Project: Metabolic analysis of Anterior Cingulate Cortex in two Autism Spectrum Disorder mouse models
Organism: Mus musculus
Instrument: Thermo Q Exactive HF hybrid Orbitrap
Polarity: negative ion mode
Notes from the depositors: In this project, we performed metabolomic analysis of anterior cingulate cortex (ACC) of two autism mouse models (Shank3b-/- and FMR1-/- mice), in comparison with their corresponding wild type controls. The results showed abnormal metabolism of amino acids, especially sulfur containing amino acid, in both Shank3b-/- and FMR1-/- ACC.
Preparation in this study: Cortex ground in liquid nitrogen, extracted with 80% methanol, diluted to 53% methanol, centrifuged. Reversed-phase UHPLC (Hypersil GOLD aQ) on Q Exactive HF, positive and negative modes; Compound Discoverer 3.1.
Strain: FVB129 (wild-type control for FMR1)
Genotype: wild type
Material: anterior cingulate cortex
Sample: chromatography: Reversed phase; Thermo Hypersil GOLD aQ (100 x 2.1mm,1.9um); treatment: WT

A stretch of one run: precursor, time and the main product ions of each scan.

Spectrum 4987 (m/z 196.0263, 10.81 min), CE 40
m/z:
59.1021 132.0133 176.0206
intensity:
336 999 845

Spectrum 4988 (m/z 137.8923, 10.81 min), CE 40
m/z:
80.5684 108.1750 110.9072 121.2650 131.9144 137.8922
intensity:
166 148 132 159 148 999

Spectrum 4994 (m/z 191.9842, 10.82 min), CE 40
m/z:
59.0140 70.9615 94.8932 107.9266 108.9475 149.8485
intensity:
999 29 28 60 32 29

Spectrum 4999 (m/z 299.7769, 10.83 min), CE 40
m/z:
92.8728 142.8797 199.8519 299.7771
intensity:
90 99 999 462

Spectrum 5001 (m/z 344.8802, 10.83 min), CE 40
m/z:
62.4020 83.1384 99.3166 142.9251 149.4373 164.0074 180.4159 215.6593 344.8825
intensity:
143 147 146 999 153 144 157 175 227

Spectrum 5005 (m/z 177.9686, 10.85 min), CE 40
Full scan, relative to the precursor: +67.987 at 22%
m/z:
54.2033 59.0140 66.6964 78.9486 127.4056 132.1098
intensity:
37 999 39 40 44 40

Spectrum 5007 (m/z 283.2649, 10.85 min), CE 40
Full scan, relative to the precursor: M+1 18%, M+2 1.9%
m/z:
70.8153 283.2649
intensity:
11 999

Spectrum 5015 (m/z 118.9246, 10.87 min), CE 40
m/z:
99.9257 101.9242 101.9307 102.9296 118.9246
intensity:
16 54 12 8 999

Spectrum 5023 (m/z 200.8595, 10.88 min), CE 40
m/z:
59.0140 99.9261 100.9262 200.8596
intensity:
30 999 42 679

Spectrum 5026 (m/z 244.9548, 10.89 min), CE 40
m/z:
114.8792 142.9253 143.9252 176.8505 226.8583 244.9557
intensity:
27 999 94 27 32 485

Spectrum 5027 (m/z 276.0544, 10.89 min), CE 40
m/z:
52.9464 94.9088 130.0175 131.0139 142.9259 144.0327 145.0295 172.9617 232.0477 243.8528 261.8610 276.0552
intensity:
199 198 999 933 457 471 415 264 333 242 312 447

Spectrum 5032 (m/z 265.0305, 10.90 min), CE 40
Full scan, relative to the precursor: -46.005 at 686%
m/z:
131.0139 133.0094 142.9257 207.0397 220.9046 221.0241 225.2007 243.0443 265.0310
intensity:
208 999 218 72 105 237 83 93 299

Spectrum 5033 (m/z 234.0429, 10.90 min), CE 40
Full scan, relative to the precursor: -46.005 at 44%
m/z:
59.0140 99.9260 134.8956 148.9392 190.9871 199.8521 207.9525 234.0432
intensity:
999 30 33 52 23 23 50 54

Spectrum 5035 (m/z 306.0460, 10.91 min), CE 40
m/z:
75.9323 85.1107 174.0242 175.0223 175.0368 206.7871 244.0266 262.9721 288.0342 306.0458
intensity:
169 211 998 970 203 216 205 215 999 237

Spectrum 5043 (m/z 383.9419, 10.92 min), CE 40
m/z:
51.5277 55.2569 59.0140 79.2358 101.1422 105.3921 235.9734
intensity:
430 366 999 365 687 426 808

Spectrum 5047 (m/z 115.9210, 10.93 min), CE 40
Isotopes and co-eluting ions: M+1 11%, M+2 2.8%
m/z:
99.9261 100.9262 115.9210
intensity:
399 11 999

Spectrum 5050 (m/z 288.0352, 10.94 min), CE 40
m/z:
53.2704 53.3821 62.3000 66.6171 67.5641 67.7542 77.3971 79.3322 156.3851 288.0353
intensity:
235 256 238 286 298 280 247 231 245 999

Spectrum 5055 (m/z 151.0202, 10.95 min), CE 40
m/z:
53.0268 118.8999 131.0141 132.0130 136.0165
intensity:
83 144 999 248 245

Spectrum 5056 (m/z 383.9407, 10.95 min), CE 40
m/z:
59.0138 102.0809 196.2103 284.1273
intensity:
999 301 298 318

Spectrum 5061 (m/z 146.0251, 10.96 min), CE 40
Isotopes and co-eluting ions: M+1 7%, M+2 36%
m/z:
78.1965 146.0250
intensity:
58 999

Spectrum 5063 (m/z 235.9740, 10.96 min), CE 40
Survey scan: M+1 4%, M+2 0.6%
m/z:
59.0140 191.9845 208.9507 235.9741
intensity:
999 79 32 52

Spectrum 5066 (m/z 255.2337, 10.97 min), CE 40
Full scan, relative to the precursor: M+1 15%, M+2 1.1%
m/z:
63.8078 255.2336
intensity:
10 999

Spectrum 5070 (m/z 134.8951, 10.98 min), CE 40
m/z:
99.9261 134.8950
intensity:
55 999

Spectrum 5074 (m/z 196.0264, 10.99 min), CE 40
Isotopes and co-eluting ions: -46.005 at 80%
m/z:
51.9139 59.0143 63.8877 132.0135 133.0102 176.0191
intensity:
370 459 371 999 759 935

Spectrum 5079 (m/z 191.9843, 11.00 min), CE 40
m/z:
59.0140 88.1000 102.0572 166.8293
intensity:
999 34 35 41

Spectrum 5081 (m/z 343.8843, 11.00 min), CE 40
m/z:
99.8907 117.0593 119.1466 123.0482 141.9283 142.9253 195.0933
intensity:
192 196 183 182 226 999 165

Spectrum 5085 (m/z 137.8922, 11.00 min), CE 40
m/z:
56.4996 68.0756 68.8623 79.6961 108.0220 125.2245 137.8922
intensity:
128 130 109 122 143 121 999

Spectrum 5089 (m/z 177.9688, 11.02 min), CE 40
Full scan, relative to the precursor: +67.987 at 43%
m/z:
59.0140 80.9715 102.0850
intensity:
999 41 41

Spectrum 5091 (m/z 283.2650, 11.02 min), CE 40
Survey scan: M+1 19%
m/z:
70.8155 283.2648
intensity:
10 999

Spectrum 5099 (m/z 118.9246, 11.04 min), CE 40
m/z:
51.0293 99.9263 101.9243 118.9247
intensity:
6 18 49 999

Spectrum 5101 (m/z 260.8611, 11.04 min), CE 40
m/z:
78.0025 78.9229 129.0212 130.0175 131.0139 142.9252 152.9014 217.0355 218.0311 242.8503 243.0313 260.8611
intensity:
27 30 322 999 397 671 37 200 88 225 168 331

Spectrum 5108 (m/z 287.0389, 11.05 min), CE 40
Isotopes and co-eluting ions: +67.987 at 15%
m/z:
95.5178 114.1773 119.5483 140.6796 142.9252 224.5941 275.6591 287.0384
intensity:
263 359 282 282 603 338 350 999

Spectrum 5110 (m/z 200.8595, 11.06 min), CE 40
m/z:
59.0140 99.9261 100.9263 200.8596
intensity:
34 999 41 699

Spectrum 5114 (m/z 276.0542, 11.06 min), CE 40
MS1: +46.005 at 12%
m/z:
58.9046 60.9931 62.0333 110.9062 130.0182 131.0138 144.0333 145.0294 232.0479 261.8582 276.0551
intensity:
115 120 115 125 632 999 169 352 238 122 415

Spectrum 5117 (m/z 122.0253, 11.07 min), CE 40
m/z:
66.0350 69.0419 94.0301 122.0249
intensity:
431 99 999 667

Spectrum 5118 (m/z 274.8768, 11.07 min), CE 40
m/z:
65.9926 80.9008 100.9995 130.0176 131.0151 142.9251 144.0333 172.9546 231.0526 242.8512 260.8619
intensity:
123 132 130 466 167 999 213 152 149 374 386

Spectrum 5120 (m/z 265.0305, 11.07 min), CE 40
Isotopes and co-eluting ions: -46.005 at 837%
m/z:
75.0721 75.0771 83.1166 131.0141 133.0095 142.9252 221.0239 265.0331
intensity:
80 73 83 208 999 257 183 229

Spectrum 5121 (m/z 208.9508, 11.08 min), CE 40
m/z:
59.0140 59.0415 91.1109 124.8795 178.9111 185.8564 208.9510
intensity:
302 145 121 128 999 131 185

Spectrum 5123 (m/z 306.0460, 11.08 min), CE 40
m/z:
130.0170 131.0139 174.0240 175.0207 193.9238 259.7198 288.0362 302.3043 306.0461
intensity:
209 494 721 812 203 189 999 314 424

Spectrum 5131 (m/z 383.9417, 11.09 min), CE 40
m/z:
59.0138 86.0029 119.8517 149.1212 208.7556 235.9744
intensity:
999 221 258 367 232 373
